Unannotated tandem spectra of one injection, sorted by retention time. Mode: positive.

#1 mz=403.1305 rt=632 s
113.9627=100
149.0575=73
105.0316=49
115.9614=22
241.1261=20
291.1736=17
131.9720=15
283.2612=15
225.0658=13
315.1757=13
173.0258=13
242.1304=13
114.9657=11
257.1151=11
112.9623=11
300.7894=11
376.1245=11
101.0605=10

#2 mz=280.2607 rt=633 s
95.0839=100
149.0217=32
107.0834=28
150.9852=22
135.1154=21
126.9720=15
199.8860=14
170.9117=13
141.0011=13
96.9701=12
121.0971=12
109.0990=12
201.0495=11
108.9665=10
180.9225=10
107.1098=10
149.1003=10
134.1089=10

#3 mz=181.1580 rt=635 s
97.9691=100
113.9636=36
118.9399=26
100.9334=15
95.9740=11
111.9709=9
96.9365=7
98.9822=6
99.9329=6
96.9720=5
117.9457=5
98.8952=5
115.9787=5
98.9673=5
131.9722=4
128.9364=4
103.0526=4
132.9641=4

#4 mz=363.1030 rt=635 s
182.9494=100
164.9824=24
253.0852=13
200.9588=12
95.0827=11
184.9507=10
146.9714=10
120.9166=7
134.9290=6
180.9571=6
181.9560=6
202.9613=6
145.0258=5
210.9287=5
228.9931=5
134.9725=5
190.8663=4
278.8916=4

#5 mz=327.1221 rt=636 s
190.8710=100
188.8778=62
172.8638=61
189.8771=43
97.9723=36
200.8704=32
109.1030=30
113.9621=30
253.0949=27
97.1016=26
207.8874=26
95.0881=24
208.8864=24
206.8867=23
202.8828=22
179.0516=21
202.8716=20
175.0245=19

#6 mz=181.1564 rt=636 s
97.9697=100
113.9627=31
118.9428=14
99.9350=10
100.9325=9
128.9356=9
95.9758=7
98.8948=7
102.9463=6
136.9545=5
131.9726=5
116.9593=5
127.9772=4

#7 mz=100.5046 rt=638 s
98.9640=100
95.9518=88

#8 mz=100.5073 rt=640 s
95.9512=100
98.9513=83
97.9486=59

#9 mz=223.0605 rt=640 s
97.9692=100
113.9636=33
191.0009=32
209.0134=25
207.0323=19
116.9710=9
100.9308=8
115.9789=7
126.9683=7
127.9753=7
96.9375=7
208.0302=6
151.0266=6
118.9420=6
99.9689=6
210.0118=5
164.9892=4
180.9769=4

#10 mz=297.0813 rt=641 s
265.0183=100
267.0007=90
283.0302=73
248.9869=67
225.0447=61
207.0317=59
95.0879=44
266.0193=39
284.0358=37
269.0003=35
191.0007=34
281.0583=32
109.1004=26
209.0190=22
250.9902=22
277.0005=19
281.0891=18
208.0326=17

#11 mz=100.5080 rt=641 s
97.9302=100
98.9602=97
96.0064=54
98.9790=39

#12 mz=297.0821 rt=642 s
265.0195=100
283.0313=90
267.0008=67
248.9902=50
207.0354=47
225.0456=41
266.0208=40
281.0550=32
249.9862=28
284.0315=27
268.0016=22
269.0002=21
250.9842=16
223.0259=15
209.0093=13
109.1034=11
282.0572=10
208.0285=9

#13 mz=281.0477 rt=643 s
97.1009=100
95.0857=46
109.1006=46
123.1167=41
135.1163=36
265.2673=31
121.1019=30
149.1354=28
163.1490=25
133.1040=23
281.0486=21
181.1547=21
239.0863=21
111.1144=21
97.9660=20
195.0970=19
198.9580=19
149.0287=18

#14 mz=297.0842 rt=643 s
283.0290=100
265.0213=91
267.0036=75
225.0432=69
248.9875=57
284.0352=34
268.0042=34
266.0181=33
281.0505=29
249.9878=24
269.0005=21
223.0329=21
207.0289=19
226.0461=17
208.0392=17
97.0987=15
111.0833=14
227.0243=12

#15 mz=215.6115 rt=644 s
131.9287=100
133.9287=59
149.9399=56
151.9378=20
110.9103=17
122.9299=15
126.9685=15
132.9323=13
94.9016=13
135.9277=12
108.9126=12
98.9700=10
118.9064=10
118.9301=9
97.9673=9
144.0048=8
116.9837=8
116.9678=8

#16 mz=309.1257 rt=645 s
179.0525=100
116.9723=37
97.9671=30
141.0003=22
138.9912=21
139.0186=20
153.0328=18
243.0655=17
153.0068=16
157.0283=16
126.9688=15
113.9650=15
225.0535=15
125.0036=15
130.9762=14
227.0681=14
263.1071=13
124.9735=12

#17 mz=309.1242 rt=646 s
179.0506=100
140.9993=42
153.0352=24
128.9991=23
97.9702=23
227.0714=22
263.0955=21
151.0192=19
150.9950=19
245.0824=18
139.0205=17
243.0670=17
125.0042=16
155.0156=14
126.9673=14
138.9902=13
143.0142=13
116.9679=12

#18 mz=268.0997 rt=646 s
140.9987=100
150.9942=58
151.0205=45
179.0500=44
138.9871=41
128.9974=40
100.9697=34
153.0325=34
98.9880=31
139.0209=27
146.9939=27
116.9628=25
113.9644=25
155.0147=24
157.0006=23
152.9987=22
125.0030=20
167.0100=20

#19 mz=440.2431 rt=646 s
227.0731=100
188.0130=93
245.0845=88
263.0978=79
127.9919=65
286.1090=57
169.9980=52
141.9691=51
202.0279=50
142.0087=49
184.0170=45
352.1914=44
113.9761=43
152.0009=43
159.9805=42
281.1081=42
115.9566=41
301.1067=37

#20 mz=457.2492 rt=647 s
391.0114=100
409.0237=79
372.9955=66
298.9996=45
353.0369=33
391.0562=32
411.0222=28
190.8694=28
423.0388=28
374.0063=26
317.0133=25
393.0097=24
365.0368=24
392.0301=23
410.0340=21
374.9939=18
381.0412=17
299.0257=16

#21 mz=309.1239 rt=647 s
179.0501=100
140.9986=42
97.9688=33
116.9720=26
153.0354=25
263.0949=24
245.0828=22
129.0003=20
151.0200=20
180.0538=18
139.0185=17
227.0726=16
225.0570=15
126.9678=14
113.9669=14
114.9841=13
156.9940=13
155.0157=13

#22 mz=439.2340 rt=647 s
227.0724=100
245.0878=75
263.0979=65
286.1077=49
281.1048=45
170.0029=42
268.1009=36
127.9896=36
184.0139=35
113.9760=32
188.0165=30
352.1926=27
225.0739=25
243.0637=24
225.0559=22
155.1404=21
142.0061=20
357.0322=19

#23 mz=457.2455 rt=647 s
373.0110=100
391.0157=70
299.0032=43
317.0216=40
190.8839=25
410.0324=24
334.0109=22
374.0060=22
219.9652=22
245.0809=20
336.0447=19
374.9763=19
409.0219=19
109.1051=19
304.1455=18
405.2751=18
189.0174=18
353.0309=18

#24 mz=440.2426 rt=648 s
227.0735=100
188.0157=70
226.0667=54
142.0083=54
170.0046=43
264.1051=43
263.1025=37
286.1132=37
159.9859=34
352.1860=32
151.9995=30
95.0864=29
245.0811=26
357.0410=24
170.9986=22
129.9720=21
207.0394=20
113.9751=20

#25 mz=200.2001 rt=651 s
106.9930=100
116.9779=49
111.9749=39
102.0895=33
114.9541=31
113.9606=31
117.9374=30
128.9498=29
100.9447=26
131.9763=25
96.9634=23
124.9625=20
115.9800=19
112.9559=18
148.9791=18
133.9331=17
97.9695=17
129.9724=17

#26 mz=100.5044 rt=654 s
98.9622=100
95.9531=47
98.9817=43
97.9982=30

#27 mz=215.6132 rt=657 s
133.9268=100
131.9307=92
149.9425=34
151.9376=28
135.9254=14
173.9970=13
126.9863=10
134.9272=9
95.0932=9
132.9313=8
140.9988=8
118.9075=8
119.0854=8
196.0318=7
112.9764=7
150.9414=7
105.0733=7
186.0173=6

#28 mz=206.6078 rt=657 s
113.9649=100
95.0851=56
146.9858=28
119.0836=20
120.0806=19
126.9843=16
191.0168=16
100.9337=15
118.9640=14
164.9997=14
127.9836=14
153.0015=14
132.0424=13
141.0005=13
131.9771=13
142.9940=13
189.1327=13
166.9111=12

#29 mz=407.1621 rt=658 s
371.1860=100
353.1776=89
335.1641=44
351.1598=42
351.1830=41
369.1877=39
372.1917=31
370.1829=29
352.1839=23
179.0119=20
223.0744=17
354.1924=15
389.1989=15
334.1714=15
246.0623=14
349.1649=14
155.0124=13
307.1675=13

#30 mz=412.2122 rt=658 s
371.1908=100
353.1790=94
351.1632=52
335.1628=41
369.1782=34
372.1861=34
229.0471=26
182.0403=25
352.1815=23
341.1824=18
354.1819=18
245.0434=16
224.0474=16
323.1654=14
370.1914=13
185.0238=12
227.0331=10
389.1895=10

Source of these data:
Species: Penicillium solitum
Mass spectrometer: compact
Preparation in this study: Cultures grown on Cheese Curd Agar, extracted with acetonitrile, analysed by LC-MS/MS on a Bruker compact instrument.
Method: LC-MS/MS, Bruker compact
Extract: acetonitrile
Genotype: laeA knockout
Medium: Cheese Curd Agar
Title: 20200304 WT laeA P.solitum extracts
